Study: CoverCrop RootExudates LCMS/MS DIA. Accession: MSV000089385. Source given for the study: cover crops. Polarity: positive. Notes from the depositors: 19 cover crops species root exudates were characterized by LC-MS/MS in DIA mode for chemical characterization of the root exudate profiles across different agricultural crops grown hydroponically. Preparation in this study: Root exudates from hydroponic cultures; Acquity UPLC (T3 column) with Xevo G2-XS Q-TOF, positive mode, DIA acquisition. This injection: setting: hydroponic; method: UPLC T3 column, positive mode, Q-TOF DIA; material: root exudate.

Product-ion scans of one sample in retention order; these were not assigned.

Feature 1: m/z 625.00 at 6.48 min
114.092 / 0.477
135.081 / 0.134
240.175 / 0.171
242.191 / 0.152
252.175 / 0.183
254.191 / 0.785
255.195 / 0.165
256.206 / 0.202
258.222 / 1.000
259.225 / 0.222
266.192 / 0.521
268.206 / 0.460
270.222 / 0.967
271.225 / 0.170
272.237 / 0.397
280.207 / 0.145
282.222 / 0.152
284.235 / 0.146
419.331 / 0.269
437.183 / 0.260
437.342 / 0.674
438.347 / 0.199
439.356 / 0.246
455.352 / 0.396
473.363 / 0.135
552.246 / 0.791
553.249 / 0.250
571.179 / 0.144

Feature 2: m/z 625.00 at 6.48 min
114.092 / 0.503
135.081 / 0.161
240.175 / 0.165
252.174 / 0.166
254.191 / 0.792
255.195 / 0.164
256.206 / 0.182
258.222 / 1.000
259.225 / 0.191
266.193 / 0.542
268.207 / 0.452
270.222 / 0.973
271.225 / 0.175
272.237 / 0.363
282.223 / 0.160
284.234 / 0.182
329.137 / 0.174
419.331 / 0.142
421.346 / 0.209
437.183 / 0.159
437.342 / 0.409
439.358 / 0.482
455.224 / 0.401
455.352 / 0.210
520.374 / 0.260
552.246 / 0.496
553.250 / 0.157
571.179 / 0.176

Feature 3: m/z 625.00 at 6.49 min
114.092 / 0.407
135.081 / 0.138
234.129 / 0.139
240.175 / 0.151
252.174 / 0.151
254.191 / 0.689
255.194 / 0.151
256.205 / 0.187
258.222 / 0.850
259.225 / 0.159
266.192 / 0.441
268.207 / 0.335
270.222 / 0.832
271.225 / 0.180
272.238 / 0.371
282.223 / 0.146
284.237 / 0.178
329.137 / 0.277
421.347 / 0.253
437.341 / 0.248
439.358 / 0.617
440.360 / 0.178
455.225 / 1.000
456.229 / 0.225
520.372 / 0.331
552.246 / 0.220
597.379 / 0.171
615.389 / 0.130

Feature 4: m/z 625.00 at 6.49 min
114.092 / 0.227
120.081 / 0.079
171.103 / 0.088
240.176 / 0.096
252.176 / 0.102
254.191 / 0.356
256.206 / 0.096
258.223 / 0.469
259.226 / 0.092
265.116 / 0.178
266.193 / 0.229
268.207 / 0.167
270.223 / 0.470
271.225 / 0.098
272.237 / 0.200
284.237 / 0.115
329.136 / 0.240
377.241 / 0.082
421.347 / 0.145
437.342 / 0.099
439.358 / 0.344
440.361 / 0.110
455.226 / 1.000
456.230 / 0.218
488.277 / 0.096
520.372 / 0.213
597.381 / 0.115
615.390 / 0.078

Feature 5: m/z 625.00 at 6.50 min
114.092 / 0.182
120.081 / 0.203
146.061 / 0.151
171.102 / 0.088
196.170 / 0.083
224.163 / 0.122
240.176 / 0.092
247.109 / 0.090
252.175 / 0.109
254.191 / 0.270
256.206 / 0.088
258.222 / 0.352
265.117 / 0.378
266.193 / 0.193
268.207 / 0.139
269.093 / 0.092
270.222 / 0.382
272.237 / 0.189
284.236 / 0.101
329.137 / 0.271
421.347 / 0.091
439.357 / 0.208
455.225 / 1.000
456.229 / 0.219
461.143 / 0.082
488.275 / 0.315
489.279 / 0.086
520.372 / 0.147

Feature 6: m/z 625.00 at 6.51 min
114.092 / 0.223
120.081 / 0.504
146.061 / 0.344
149.024 / 0.121
196.170 / 0.156
224.163 / 0.280
240.175 / 0.126
247.109 / 0.187
252.175 / 0.136
254.191 / 0.317
258.222 / 0.448
265.118 / 0.832
266.121 / 0.116
266.193 / 0.251
268.205 / 0.160
269.094 / 0.202
270.222 / 0.518
272.237 / 0.229
284.237 / 0.109
329.137 / 0.393
439.357 / 0.154
455.225 / 1.000
456.229 / 0.227
461.143 / 0.161
488.275 / 0.833
489.279 / 0.243
520.372 / 0.116
560.251 / 0.117

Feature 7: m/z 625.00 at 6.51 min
114.092 / 0.233
120.081 / 0.583
146.060 / 0.389
149.023 / 0.124
196.170 / 0.184
224.164 / 0.355
240.176 / 0.112
247.108 / 0.265
252.175 / 0.117
254.191 / 0.326
256.206 / 0.114
258.222 / 0.408
265.118 / 1.000
266.121 / 0.143
266.192 / 0.269
268.204 / 0.156
269.093 / 0.208
270.222 / 0.518
272.237 / 0.223
329.137 / 0.431
428.183 / 0.145
455.226 / 0.546
456.229 / 0.126
461.142 / 0.177
488.276 / 0.890
489.279 / 0.251
515.230 / 0.110
560.252 / 0.125

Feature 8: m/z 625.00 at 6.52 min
91.055 / 0.145
114.092 / 0.315
120.081 / 0.566
146.060 / 0.451
149.024 / 0.163
196.170 / 0.184
224.164 / 0.324
247.108 / 0.356
254.191 / 0.463
256.206 / 0.188
258.222 / 0.544
265.117 / 1.000
266.121 / 0.155
266.192 / 0.347
268.204 / 0.238
269.092 / 0.240
270.222 / 0.643
272.237 / 0.302
280.207 / 0.218
284.237 / 0.140
313.105 / 0.153
329.136 / 0.584
428.182 / 0.307
455.224 / 0.313
461.142 / 0.226
488.276 / 0.938
489.278 / 0.248
560.251 / 0.147

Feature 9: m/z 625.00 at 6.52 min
114.092 / 0.546
120.081 / 0.507
146.061 / 0.483
149.024 / 0.232
207.067 / 0.215
224.164 / 0.256
247.108 / 0.427
254.191 / 0.643
256.206 / 0.317
258.222 / 0.837
265.116 / 1.000
266.192 / 0.521
268.205 / 0.359
269.092 / 0.214
270.222 / 0.941
272.237 / 0.452
280.207 / 0.792
284.235 / 0.225
313.105 / 0.259
329.136 / 0.714
428.182 / 0.477
453.338 / 0.486
461.142 / 0.321
471.347 / 0.214
488.276 / 0.796
489.278 / 0.208
520.373 / 0.230
541.169 / 0.236

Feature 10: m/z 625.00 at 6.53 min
114.092 / 0.363
120.081 / 0.173
146.061 / 0.170
149.024 / 0.157
207.066 / 0.165
247.108 / 0.186
254.191 / 0.421
256.206 / 0.203
258.222 / 0.545
265.114 / 0.415
266.193 / 0.310
268.205 / 0.236
270.222 / 0.609
272.238 / 0.311
280.207 / 1.000
281.209 / 0.212
284.236 / 0.152
313.106 / 0.159
329.136 / 0.295
428.182 / 0.240
435.327 / 0.162
453.337 / 0.507
454.339 / 0.151
461.141 / 0.245
471.347 / 0.205
488.276 / 0.212
520.373 / 0.257
541.169 / 0.153

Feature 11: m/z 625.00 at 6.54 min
114.092 / 0.314
149.024 / 0.156
207.066 / 0.182
240.175 / 0.112
252.175 / 0.129
254.190 / 0.303
256.205 / 0.169
258.222 / 0.434
265.111 / 0.275
266.193 / 0.236
268.206 / 0.207
270.222 / 0.450
272.237 / 0.254
280.206 / 1.000
281.210 / 0.214
282.220 / 0.119
284.235 / 0.122
313.105 / 0.098
329.136 / 0.129
397.307 / 0.095
428.182 / 0.099
435.326 / 0.139
453.337 / 0.467
454.338 / 0.149
461.142 / 0.306
471.347 / 0.205
520.372 / 0.235
541.168 / 0.099

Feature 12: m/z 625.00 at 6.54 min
114.092 / 0.342
149.024 / 0.219
207.065 / 0.245
240.175 / 0.119
252.175 / 0.180
254.191 / 0.329
256.206 / 0.176
258.222 / 0.418
260.237 / 0.092
265.109 / 0.349
266.193 / 0.250
268.207 / 0.251
270.222 / 0.476
271.226 / 0.089
272.237 / 0.276
280.207 / 1.000
281.210 / 0.224
282.220 / 0.126
284.233 / 0.122
397.307 / 0.095
435.327 / 0.109
453.337 / 0.386
454.340 / 0.120
461.142 / 0.519
462.146 / 0.109
471.347 / 0.151
520.372 / 0.228
541.169 / 0.097

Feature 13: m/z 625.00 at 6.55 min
114.092 / 0.555
149.024 / 0.333
172.076 / 0.193
207.066 / 0.394
228.163 / 0.132
240.175 / 0.167
252.175 / 0.301
254.191 / 0.471
256.206 / 0.222
258.222 / 0.572
265.108 / 0.583
266.114 / 0.134
266.194 / 0.367
268.207 / 0.447
270.222 / 0.728
271.226 / 0.136
272.237 / 0.401
280.207 / 1.000
281.210 / 0.212
282.222 / 0.154
284.234 / 0.219
286.090 / 0.176
397.307 / 0.132
453.337 / 0.363
461.142 / 0.992
462.145 / 0.208
471.347 / 0.137
520.372 / 0.229

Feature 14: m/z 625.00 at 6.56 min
114.092 / 0.497
135.080 / 0.127
149.024 / 0.268
172.076 / 0.269
207.066 / 0.357
240.175 / 0.124
242.191 / 0.122
252.175 / 0.239
254.191 / 0.395
256.206 / 0.183
258.222 / 0.469
265.108 / 0.529
266.115 / 0.155
266.194 / 0.362
268.206 / 0.423
270.222 / 0.596
271.066 / 0.147
271.225 / 0.118
272.238 / 0.362
280.206 / 0.501
282.221 / 0.150
284.235 / 0.189
286.090 / 0.320
364.284 / 0.150
437.341 / 0.157
453.338 / 0.147
461.142 / 1.000
462.146 / 0.210

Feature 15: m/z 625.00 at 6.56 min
114.092 / 0.568
135.081 / 0.156
149.023 / 0.258
172.077 / 0.344
207.066 / 0.372
242.191 / 0.189
252.174 / 0.184
254.191 / 0.432
256.206 / 0.175
258.222 / 0.515
265.108 / 0.553
266.115 / 0.182
266.193 / 0.439
268.207 / 0.500
270.222 / 0.658
271.066 / 0.203
271.226 / 0.124
272.238 / 0.417
280.207 / 0.333
282.222 / 0.184
284.236 / 0.218
286.090 / 0.468
364.285 / 0.211
397.307 / 0.119
437.342 / 0.305
461.142 / 1.000
462.146 / 0.212
541.169 / 0.127

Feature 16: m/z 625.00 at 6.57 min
114.092 / 0.700
135.081 / 0.223
149.024 / 0.334
172.076 / 0.317
207.066 / 0.449
242.191 / 0.273
252.174 / 0.187
254.191 / 0.506
256.206 / 0.199
258.222 / 0.646
265.109 / 0.611
266.194 / 0.619
268.206 / 0.634
270.222 / 0.805
271.066 / 0.238
271.226 / 0.182
272.238 / 0.598
280.206 / 0.286
282.222 / 0.233
284.236 / 0.302
286.090 / 0.560
364.286 / 0.242
410.171 / 0.235
437.342 / 0.380
461.142 / 1.000
462.146 / 0.230
525.235 / 0.311
569.127 / 0.187

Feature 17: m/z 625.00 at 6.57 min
114.092 / 0.957
135.080 / 0.253
149.023 / 0.329
172.077 / 0.214
207.066 / 0.479
242.190 / 0.288
252.176 / 0.231
254.191 / 0.602
256.206 / 0.253
258.222 / 0.745
265.109 / 0.618
266.194 / 0.710
268.207 / 0.676
270.222 / 0.988
272.238 / 0.726
280.206 / 0.276
282.222 / 0.471
284.235 / 0.418
286.090 / 0.416
373.220 / 0.256
397.307 / 0.298
410.171 / 0.438
437.342 / 0.298
461.142 / 1.000
462.146 / 0.208
525.234 / 0.573
569.127 / 0.317
620.425 / 0.381

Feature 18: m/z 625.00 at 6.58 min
114.092 / 0.853
135.081 / 0.185
149.024 / 0.307
207.066 / 0.365
242.191 / 0.216
252.176 / 0.201
254.191 / 0.570
256.205 / 0.193
258.222 / 0.586
265.109 / 0.530
266.194 / 0.614
268.207 / 0.502
270.222 / 0.765
272.238 / 0.574
280.207 / 0.232
282.222 / 0.949
283.230 / 0.277
284.234 / 0.384
286.090 / 0.178
373.219 / 0.235
397.307 / 0.318
410.172 / 0.448
461.142 / 0.865
525.236 / 0.606
569.128 / 0.203
598.444 / 0.245
620.425 / 1.000
621.429 / 0.369

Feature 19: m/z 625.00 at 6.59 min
114.092 / 0.481
149.024 / 0.181
196.170 / 0.092
207.066 / 0.215
242.191 / 0.116
247.105 / 0.098
252.175 / 0.105
254.191 / 0.302
258.222 / 0.309
265.109 / 0.339
266.196 / 0.330
268.207 / 0.259
270.222 / 0.390
272.238 / 0.296
280.206 / 0.118
282.222 / 0.978
283.228 / 0.270
284.234 / 0.236
373.219 / 0.135
397.308 / 0.188
410.172 / 0.225
416.318 / 0.094
461.142 / 0.530
462.145 / 0.114
525.235 / 0.282
598.444 / 0.247
620.425 / 1.000
621.428 / 0.335

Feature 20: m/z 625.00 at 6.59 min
114.092 / 0.369
149.024 / 0.136
171.105 / 0.077
207.066 / 0.163
242.191 / 0.090
252.176 / 0.100
254.191 / 0.202
256.206 / 0.073
258.222 / 0.224
265.109 / 0.274
266.196 / 0.265
268.207 / 0.186
270.222 / 0.292
272.238 / 0.229
280.206 / 0.100
282.223 / 1.000
283.228 / 0.263
284.233 / 0.187
373.219 / 0.114
397.308 / 0.121
410.171 / 0.111
455.193 / 0.124
461.143 / 0.470
462.146 / 0.103
525.235 / 0.150
598.444 / 0.223
620.425 / 0.880
621.429 / 0.312

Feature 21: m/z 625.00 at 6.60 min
114.092 / 0.368
149.024 / 0.136
196.170 / 0.073
207.066 / 0.170
236.145 / 0.077
242.191 / 0.093
252.176 / 0.163
254.191 / 0.184
256.206 / 0.076
258.223 / 0.224
265.108 / 0.289
266.196 / 0.261
268.207 / 0.201
270.222 / 0.284
272.238 / 0.271
280.207 / 0.111
282.223 / 1.000
283.228 / 0.246
284.233 / 0.178
373.220 / 0.136
397.307 / 0.116
455.193 / 0.169
461.143 / 0.515
462.146 / 0.110
525.237 / 0.089
598.443 / 0.194
620.426 / 0.817
621.429 / 0.275

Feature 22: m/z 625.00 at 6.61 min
100.113 / 0.146
114.092 / 0.761
149.024 / 0.233
207.066 / 0.296
236.144 / 0.405
252.176 / 0.501
254.191 / 0.346
256.207 / 0.192
258.222 / 0.471
265.108 / 0.490
266.195 / 0.559
268.207 / 0.446
270.222 / 0.591
272.238 / 0.740
273.240 / 0.156
280.207 / 0.207
282.223 / 1.000
283.229 / 0.278
284.235 / 0.349
373.220 / 0.267
397.307 / 0.192
455.193 / 0.279
461.143 / 0.876
462.146 / 0.203
597.336 / 0.182
598.441 / 0.161
620.424 / 0.726
621.428 / 0.248

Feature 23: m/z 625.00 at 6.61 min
114.092 / 0.882
149.024 / 0.254
207.066 / 0.310
228.160 / 0.159
236.144 / 0.613
252.175 / 0.618
254.191 / 0.499
256.207 / 0.241
258.222 / 0.597
260.237 / 0.174
265.109 / 0.541
266.194 / 0.679
268.207 / 0.561
270.222 / 0.735
272.237 / 1.000
273.241 / 0.205
280.206 / 0.255
282.222 / 0.659
283.229 / 0.197
284.236 / 0.439
373.219 / 0.302
397.307 / 0.229
455.193 / 0.224
461.143 / 0.897
462.147 / 0.184
597.336 / 0.444
620.425 / 0.646
621.428 / 0.243

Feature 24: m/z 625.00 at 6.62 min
100.113 / 0.165
114.092 / 0.838
135.081 / 0.180
149.023 / 0.206
196.171 / 0.175
207.066 / 0.243
228.162 / 0.184
236.144 / 0.607
252.175 / 0.449
254.191 / 0.484
256.206 / 0.213
258.222 / 0.536
265.108 / 0.369
266.192 / 0.608
268.208 / 0.486
270.222 / 0.688
272.238 / 0.946
273.241 / 0.175
280.207 / 0.213
282.223 / 0.370
284.236 / 0.442
373.220 / 0.283
397.308 / 0.299
461.143 / 0.628
597.337 / 0.538
598.443 / 0.180
620.424 / 1.000
621.428 / 0.357

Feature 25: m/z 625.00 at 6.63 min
100.113 / 0.093
114.092 / 0.434
135.081 / 0.090
149.024 / 0.106
196.170 / 0.098
207.066 / 0.112
236.144 / 0.262
252.176 / 0.173
254.191 / 0.273
256.206 / 0.130
258.222 / 0.265
260.238 / 0.086
265.108 / 0.170
266.193 / 0.411
268.207 / 0.266
270.222 / 0.387
272.238 / 0.473
273.242 / 0.091
280.206 / 0.124
282.222 / 0.149
284.237 / 0.239
373.221 / 0.129
397.308 / 0.211
461.143 / 0.269
597.336 / 0.255
598.443 / 0.176
620.425 / 1.000
621.428 / 0.333

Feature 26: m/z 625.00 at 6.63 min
100.112 / 0.072
114.092 / 0.317
196.171 / 0.080
207.067 / 0.077
228.162 / 0.084
236.144 / 0.133
252.176 / 0.118
254.191 / 0.202
256.206 / 0.104
258.222 / 0.190
265.109 / 0.108
266.194 / 0.358
267.195 / 0.076
268.207 / 0.216
270.223 / 0.283
272.238 / 0.355
280.207 / 0.097
282.223 / 0.102
284.236 / 0.205
373.220 / 0.091
397.307 / 0.184
461.143 / 0.168
507.340 / 0.077
552.246 / 0.078
597.337 / 0.131
598.443 / 0.191
620.426 / 1.000
621.428 / 0.342

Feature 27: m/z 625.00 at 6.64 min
100.113 / 0.100
114.092 / 0.338
156.078 / 0.093
196.171 / 0.104
207.066 / 0.083
228.161 / 0.080
236.144 / 0.107
252.175 / 0.134
254.190 / 0.226
256.206 / 0.119
258.222 / 0.226
265.109 / 0.111
266.196 / 0.439
267.195 / 0.089
268.207 / 0.300
270.222 / 0.323
272.238 / 0.379
280.206 / 0.112
282.222 / 0.121
284.235 / 0.278
366.166 / 0.094
397.307 / 0.209
461.143 / 0.185
507.341 / 0.287
552.246 / 0.137
598.444 / 0.194
620.425 / 1.000
621.428 / 0.347

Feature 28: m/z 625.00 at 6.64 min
110.072 / 0.194
114.092 / 0.513
156.077 / 0.466
207.067 / 0.146
252.175 / 0.185
254.192 / 0.303
256.206 / 0.159
258.222 / 0.316
265.109 / 0.182
266.197 / 0.571
268.208 / 0.478
270.222 / 0.433
272.238 / 0.532
280.208 / 0.169
282.223 / 0.147
283.236 / 0.155
284.235 / 0.479
366.166 / 0.189
376.163 / 0.212
397.308 / 0.256
461.143 / 0.282
507.341 / 0.699
508.344 / 0.186
520.374 / 0.174
552.247 / 0.202
598.443 / 0.184
620.426 / 1.000
621.429 / 0.311

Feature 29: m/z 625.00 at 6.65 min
110.072 / 0.445
114.092 / 0.336
147.026 / 0.127
156.077 / 1.000
157.100 / 0.175
161.043 / 0.126
162.050 / 0.134
163.058 / 0.170
177.073 / 0.138
182.155 / 0.126
254.191 / 0.208
258.222 / 0.218
265.110 / 0.148
266.201 / 0.458
268.207 / 0.391
270.222 / 0.339
272.238 / 0.407
284.234 / 0.371
376.162 / 0.530
397.308 / 0.139
461.142 / 0.242
507.342 / 0.607
508.344 / 0.167
520.373 / 0.135
521.216 / 0.195
552.247 / 0.138
620.425 / 0.375
621.430 / 0.134

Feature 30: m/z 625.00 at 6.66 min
110.072 / 0.431
114.092 / 0.196
115.055 / 0.102
141.070 / 0.091
147.027 / 0.158
148.034 / 0.117
156.077 / 1.000
157.100 / 0.164
161.042 / 0.141
162.051 / 0.157
163.058 / 0.190
172.125 / 0.109
177.073 / 0.149
182.155 / 0.117
254.191 / 0.110
258.223 / 0.131
266.193 / 0.133
266.208 / 0.107
268.207 / 0.232
270.222 / 0.188
272.238 / 0.270
284.235 / 0.203
376.162 / 0.515
377.166 / 0.102
461.142 / 0.118
507.342 / 0.283
521.215 / 0.179
620.426 / 0.098

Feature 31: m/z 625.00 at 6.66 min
110.072 / 0.410
114.092 / 0.172
115.055 / 0.117
141.071 / 0.108
142.077 / 0.132
147.027 / 0.196
148.034 / 0.160
156.077 / 1.000
157.100 / 0.238
161.043 / 0.202
162.050 / 0.215
163.058 / 0.260
172.125 / 0.131
175.058 / 0.098
176.065 / 0.105
177.074 / 0.199
182.155 / 0.111
254.191 / 0.128
258.222 / 0.115
266.195 / 0.153
268.207 / 0.211
270.222 / 0.198
272.238 / 0.307
284.236 / 0.179
376.162 / 0.505
377.165 / 0.096
507.341 / 0.158
521.215 / 0.195

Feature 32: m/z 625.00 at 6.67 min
110.072 / 0.414
114.092 / 0.237
115.055 / 0.165
128.063 / 0.112
141.070 / 0.168
142.077 / 0.187
147.027 / 0.298
148.034 / 0.224
156.077 / 1.000
157.101 / 0.364
161.043 / 0.287
162.050 / 0.319
163.058 / 0.368
172.125 / 0.196
175.059 / 0.163
176.065 / 0.167
177.074 / 0.302
182.154 / 0.127
245.098 / 0.115
254.191 / 0.226
258.223 / 0.143
266.196 / 0.199
268.207 / 0.267
270.222 / 0.260
272.238 / 0.501
284.237 / 0.226
376.162 / 0.500
521.216 / 0.196

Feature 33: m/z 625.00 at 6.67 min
110.072 / 0.424
114.092 / 0.409
115.055 / 0.257
141.070 / 0.237
142.078 / 0.287
147.027 / 0.436
148.034 / 0.359
156.077 / 0.954
157.101 / 0.575
161.042 / 0.444
162.050 / 0.490
163.058 / 0.611
172.124 / 0.321
175.059 / 0.239
176.066 / 0.245
177.074 / 0.515
254.191 / 0.422
258.223 / 0.238
266.192 / 0.248
268.207 / 0.376
270.222 / 0.443
272.238 / 1.000
273.241 / 0.203
282.222 / 0.222
284.236 / 0.372
376.162 / 0.492
447.293 / 0.182
521.215 / 0.186

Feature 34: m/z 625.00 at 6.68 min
110.072 / 0.181
114.092 / 0.357
115.054 / 0.217
141.070 / 0.209
142.078 / 0.235
147.027 / 0.393
148.034 / 0.313
156.078 / 0.432
157.101 / 0.476
161.043 / 0.388
162.050 / 0.397
163.058 / 0.511
172.125 / 0.294
175.058 / 0.196
176.065 / 0.218
177.074 / 0.426
254.191 / 0.368
258.222 / 0.211
266.194 / 0.256
268.207 / 0.341
270.222 / 0.412
272.238 / 1.000
273.241 / 0.189
280.207 / 0.160
282.222 / 0.368
284.236 / 0.343
376.163 / 0.216
447.293 / 0.214

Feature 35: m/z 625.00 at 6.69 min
114.092 / 0.423
115.055 / 0.262
141.070 / 0.222
142.078 / 0.272
147.027 / 0.420
148.034 / 0.350
156.079 / 0.218
157.101 / 0.546
161.042 / 0.438
162.050 / 0.479
163.058 / 0.612
172.124 / 0.298
175.059 / 0.223
176.066 / 0.267
177.073 / 0.475
254.191 / 0.369
256.206 / 0.177
258.222 / 0.261
266.194 / 0.313
268.207 / 0.371
270.222 / 0.455
272.238 / 1.000
273.241 / 0.190
280.207 / 0.213
282.222 / 0.692
284.236 / 0.417
366.167 / 0.220
447.293 / 0.306

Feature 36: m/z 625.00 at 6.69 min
114.092 / 0.474
115.055 / 0.290
141.070 / 0.250
142.077 / 0.279
147.027 / 0.477
148.034 / 0.386
157.102 / 0.612
161.043 / 0.433
162.050 / 0.518
163.058 / 0.613
172.125 / 0.381
175.058 / 0.241
176.066 / 0.300
177.074 / 0.526
248.144 / 0.215
254.191 / 0.377
258.222 / 0.267
266.193 / 0.327
268.207 / 0.374
270.222 / 0.450
272.238 / 1.000
273.241 / 0.191
280.207 / 0.208
282.222 / 0.920
283.228 / 0.249
284.236 / 0.500
366.167 / 0.517
447.293 / 0.399

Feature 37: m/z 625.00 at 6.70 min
114.092 / 0.489
115.055 / 0.280
141.071 / 0.232
142.078 / 0.268
147.027 / 0.411
148.034 / 0.350
157.102 / 0.573
161.043 / 0.399
162.050 / 0.457
163.058 / 0.568
172.125 / 0.316
176.065 / 0.256
177.073 / 0.486
248.145 / 0.271
254.191 / 0.384
258.222 / 0.283
261.125 / 0.225
266.193 / 0.348
268.208 / 0.378
270.223 / 0.483
272.238 / 1.000
280.207 / 0.231
282.223 / 0.882
284.237 / 0.561
349.156 / 0.255
366.167 / 0.748
447.293 / 0.494
511.220 / 0.283

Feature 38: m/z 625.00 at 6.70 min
114.092 / 0.508
146.061 / 0.213
147.027 / 0.283
148.034 / 0.241
157.101 / 0.401
161.043 / 0.296
162.050 / 0.353
163.058 / 0.422
172.124 / 0.222
177.074 / 0.343
248.144 / 0.294
254.192 / 0.432
256.206 / 0.213
258.222 / 0.288
261.124 / 0.228
266.194 / 0.387
268.208 / 0.400
270.223 / 0.545
272.238 / 1.000
280.207 / 0.236
282.222 / 0.628
284.237 / 0.625
349.156 / 0.231
353.230 / 0.429
366.166 / 0.808
447.293 / 0.625
482.273 / 0.337
511.220 / 0.314

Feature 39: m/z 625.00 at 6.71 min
114.092 / 0.550
115.054 / 0.167
135.081 / 0.158
146.061 / 0.190
157.101 / 0.211
162.049 / 0.171
163.058 / 0.213
242.191 / 0.188
248.144 / 0.207
254.191 / 0.392
256.207 / 0.222
258.222 / 0.277
261.124 / 0.172
266.194 / 0.405
268.207 / 0.418
270.222 / 0.478
272.238 / 1.000
273.241 / 0.205
280.207 / 0.259
282.222 / 0.398
284.237 / 0.637
353.230 / 0.482
366.166 / 0.572
407.288 / 0.179
447.293 / 0.718
482.273 / 0.768
483.276 / 0.190
511.221 / 0.234

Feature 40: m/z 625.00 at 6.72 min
114.092 / 0.412
135.081 / 0.137
146.060 / 0.141
242.191 / 0.176
248.145 / 0.132
254.191 / 0.314
256.207 / 0.204
258.223 / 0.244
266.194 / 0.363
268.208 / 0.407
270.222 / 0.383
272.238 / 0.784
273.241 / 0.163
280.207 / 0.176
282.222 / 0.216
284.237 / 0.550
353.230 / 0.397
354.264 / 0.183
366.166 / 0.302
407.289 / 0.212
422.252 / 0.139
436.268 / 0.125
447.293 / 0.660
448.297 / 0.141
482.273 / 1.000
483.277 / 0.258
511.221 / 0.129
520.372 / 0.248

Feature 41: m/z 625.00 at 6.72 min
114.092 / 0.418
135.081 / 0.149
146.062 / 0.150
210.149 / 0.159
242.191 / 0.203
254.192 / 0.301
256.206 / 0.214
258.223 / 0.251
260.238 / 0.126
266.194 / 0.403
268.207 / 0.516
270.222 / 0.432
272.238 / 0.839
273.241 / 0.187
280.207 / 0.204
282.222 / 0.194
284.237 / 0.598
353.230 / 0.259
354.265 / 0.171
366.167 / 0.204
407.289 / 0.201
422.252 / 0.132
447.293 / 0.746
448.296 / 0.144
482.273 / 1.000
483.275 / 0.254
520.372 / 0.337
523.336 / 0.126

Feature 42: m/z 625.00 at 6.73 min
114.092 / 0.449
135.080 / 0.194
146.061 / 0.207
210.148 / 0.160
242.191 / 0.228
248.145 / 0.186
254.191 / 0.317
256.207 / 0.269
258.222 / 0.275
260.238 / 0.136
266.193 / 0.538
268.207 / 0.752
269.208 / 0.159
270.222 / 0.470
272.238 / 0.996
273.240 / 0.209
280.206 / 0.247
282.222 / 0.228
284.237 / 0.674
285.240 / 0.143
286.252 / 0.158
353.230 / 0.163
447.293 / 1.000
448.297 / 0.204
482.273 / 0.824
483.276 / 0.194
520.373 / 0.473
523.336 / 0.289

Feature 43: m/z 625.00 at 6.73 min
114.092 / 0.426
135.081 / 0.183
146.061 / 0.351
210.150 / 0.172
242.191 / 0.218
248.145 / 0.237
254.192 / 0.279
256.207 / 0.273
258.222 / 0.264
260.238 / 0.146
266.193 / 0.546
268.207 / 0.845
269.118 / 0.151
269.210 / 0.157
270.223 / 0.499
272.238 / 1.000
273.242 / 0.194
280.207 / 0.254
282.222 / 0.216
284.237 / 0.757
285.241 / 0.148
286.253 / 0.224
447.293 / 0.944
448.297 / 0.214
482.274 / 0.426
520.373 / 0.393
523.336 / 0.336
543.318 / 0.255

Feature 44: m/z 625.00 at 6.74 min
114.092 / 0.356
129.068 / 0.188
135.081 / 0.163
146.061 / 0.438
210.148 / 0.176
242.191 / 0.170
248.145 / 0.205
254.192 / 0.256
256.207 / 0.306
258.222 / 0.224
266.193 / 0.531
268.207 / 0.792
269.210 / 0.161
270.222 / 0.439
272.238 / 1.000
273.241 / 0.194
280.206 / 0.205
282.222 / 0.203
284.237 / 0.690
286.253 / 0.263
287.173 / 0.176
292.131 / 0.185
331.236 / 0.167
447.293 / 0.855
448.296 / 0.184
520.373 / 0.263
523.336 / 0.249
543.318 / 0.418

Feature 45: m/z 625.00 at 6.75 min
114.092 / 0.336
129.067 / 0.192
135.081 / 0.169
146.061 / 0.430
210.148 / 0.218
248.145 / 0.159
254.191 / 0.221
256.207 / 0.300
258.221 / 0.195
266.193 / 0.470
268.207 / 0.754
269.211 / 0.142
270.222 / 0.435
272.238 / 1.000
273.241 / 0.197
280.206 / 0.203
282.222 / 0.214
284.237 / 0.730
286.253 / 0.303
287.174 / 0.489
292.130 / 0.211
331.236 / 0.256
447.293 / 0.797
448.296 / 0.168
520.372 / 0.155
523.338 / 0.149
543.318 / 0.478
544.321 / 0.150

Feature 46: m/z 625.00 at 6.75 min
114.092 / 0.317
129.068 / 0.126
135.081 / 0.134
146.060 / 0.317
210.150 / 0.198
242.191 / 0.112
254.191 / 0.258
256.207 / 0.260
258.223 / 0.194
260.238 / 0.113
266.193 / 0.416
268.207 / 0.636
269.211 / 0.113
270.222 / 0.387
272.238 / 1.000
273.242 / 0.211
280.207 / 0.209
282.223 / 0.224
284.238 / 0.677
285.241 / 0.139
286.254 / 0.308
287.174 / 0.879
288.177 / 0.167
292.131 / 0.136
331.237 / 0.199
447.294 / 0.760
448.296 / 0.161
543.318 / 0.317

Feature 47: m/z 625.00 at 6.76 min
114.092 / 0.208
135.081 / 0.086
146.061 / 0.153
210.149 / 0.104
242.191 / 0.097
254.191 / 0.223
256.207 / 0.165
258.222 / 0.140
260.238 / 0.096
266.193 / 0.292
268.207 / 0.384
270.222 / 0.278
272.238 / 0.753
273.241 / 0.133
280.207 / 0.153
282.222 / 0.160
284.237 / 0.473
285.240 / 0.097
286.253 / 0.233
287.173 / 1.000
288.177 / 0.183
331.236 / 0.112
353.230 / 0.108
447.293 / 0.493
448.297 / 0.122
520.373 / 0.105
543.318 / 0.141
556.276 / 0.090

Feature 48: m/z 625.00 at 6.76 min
114.092 / 0.201
135.081 / 0.075
146.060 / 0.079
210.149 / 0.067
242.191 / 0.108
252.175 / 0.071
254.191 / 0.215
256.206 / 0.139
258.222 / 0.130
260.238 / 0.078
266.193 / 0.235
268.207 / 0.279
270.222 / 0.235
272.238 / 0.624
273.242 / 0.118
280.206 / 0.133
282.223 / 0.139
284.237 / 0.443
285.240 / 0.089
286.253 / 0.194
287.173 / 1.000
288.177 / 0.176
353.229 / 0.190
411.224 / 0.066
447.293 / 0.391
448.297 / 0.086
520.373 / 0.166
556.277 / 0.116

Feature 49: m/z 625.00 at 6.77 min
114.092 / 0.244
135.081 / 0.091
149.024 / 0.098
207.066 / 0.099
242.191 / 0.166
248.144 / 0.120
254.191 / 0.309
256.206 / 0.162
258.222 / 0.134
265.110 / 0.147
266.193 / 0.291
268.207 / 0.344
270.222 / 0.291
272.238 / 0.792
273.241 / 0.160
280.207 / 0.167
282.222 / 0.153
284.238 / 0.608
285.241 / 0.114
286.254 / 0.219
287.174 / 1.000
288.177 / 0.155
353.230 / 0.292
447.293 / 0.416
448.298 / 0.093
511.159 / 0.254
520.373 / 0.247
556.277 / 0.154

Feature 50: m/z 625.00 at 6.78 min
114.091 / 0.260
149.024 / 0.219
207.066 / 0.197
242.190 / 0.205
248.144 / 0.202
254.191 / 0.399
256.206 / 0.178
258.222 / 0.185
260.237 / 0.126
265.108 / 0.390
266.193 / 0.308
268.207 / 0.389
270.222 / 0.308
272.238 / 1.000
273.241 / 0.200
280.207 / 0.195
282.222 / 0.160
284.237 / 0.756
285.241 / 0.158
286.253 / 0.229
287.174 / 0.693
288.177 / 0.128
353.230 / 0.336
447.294 / 0.419
502.206 / 0.124
511.158 / 0.892
512.161 / 0.216
520.373 / 0.269

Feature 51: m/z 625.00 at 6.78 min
114.092 / 0.146
135.081 / 0.064
149.024 / 0.250
207.066 / 0.186
242.191 / 0.098
248.144 / 0.104
254.191 / 0.220
256.206 / 0.090
258.222 / 0.092
260.238 / 0.073
265.108 / 0.396
266.193 / 0.160
268.207 / 0.197
270.222 / 0.167
272.238 / 0.560
273.241 / 0.106
280.206 / 0.111
282.222 / 0.085
284.237 / 0.399
285.241 / 0.084
286.253 / 0.102
287.174 / 0.150
353.230 / 0.111
447.293 / 0.192
502.204 / 0.085
511.158 / 1.000
512.161 / 0.245
520.371 / 0.112
